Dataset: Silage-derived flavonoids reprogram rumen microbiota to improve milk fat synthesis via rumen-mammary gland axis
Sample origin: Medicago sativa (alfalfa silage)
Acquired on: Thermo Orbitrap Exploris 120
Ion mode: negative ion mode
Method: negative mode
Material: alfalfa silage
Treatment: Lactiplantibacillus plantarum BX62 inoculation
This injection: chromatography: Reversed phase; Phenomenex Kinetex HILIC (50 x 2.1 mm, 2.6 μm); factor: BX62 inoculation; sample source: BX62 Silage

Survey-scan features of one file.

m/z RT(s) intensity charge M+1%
481.1368 292 2.1e6 1 22
475.3046 292 1.5e6 1 37
381.2617 292 1.2e6 1 25
621.5051 292 2.2e6 1 36
699.3337 292 1.6e6 1 44
825.4265 292 1.2e6 1 58
194.9050 292 1.1e6 - -
478.2719 292 9.5e5 - -
75.2622 292 4.0e6 - -
399.1829 292 3.9e6 1 33
75.3737 292 1.4e6 - -
493.3350 292 1.3e6 - -
847.4975 293 6.4e6 1 58
389.2894 293 5.3e6 1 28
103.0032 293 3.5e6 - -
362.2540 293 3.1e6 - -
74.8153 293 1.2e6 - -
821.6589 293 1.2e6 1 48
72.9928 293 1.1e6 - -
446.3023 293 7.4e6 1 27
445.2943 293 3.7e6 - -
795.4137 293 2.7e6 1 47
510.2510 293 2.1e6 1 34
165.0401 293 1.8e6 - -
1095.4734 293 1.8e6 1 79
240.0575 293 1.5e6 - -
571.4921 293 1.4e6 1 31
224.0263 293 1.4e6 - -
501.0855 293 1.2e6 - -
241.0556 293 1.2e6 - -
511.3990 293 1.2e6 1 42
551.1458 293 1.1e6 - -
225.0245 293 1.0e6 - -
547.2331 293 6.0e6 1 38
473.3216 293 6.0e6 1 28
279.1951 293 1.9e6 1 22
680.3612 293 1.7e6 1 20
524.1104 293 1.3e6 1 48
465.3208 293 1.1e6 - -
583.2097 293 1.1e6 - -
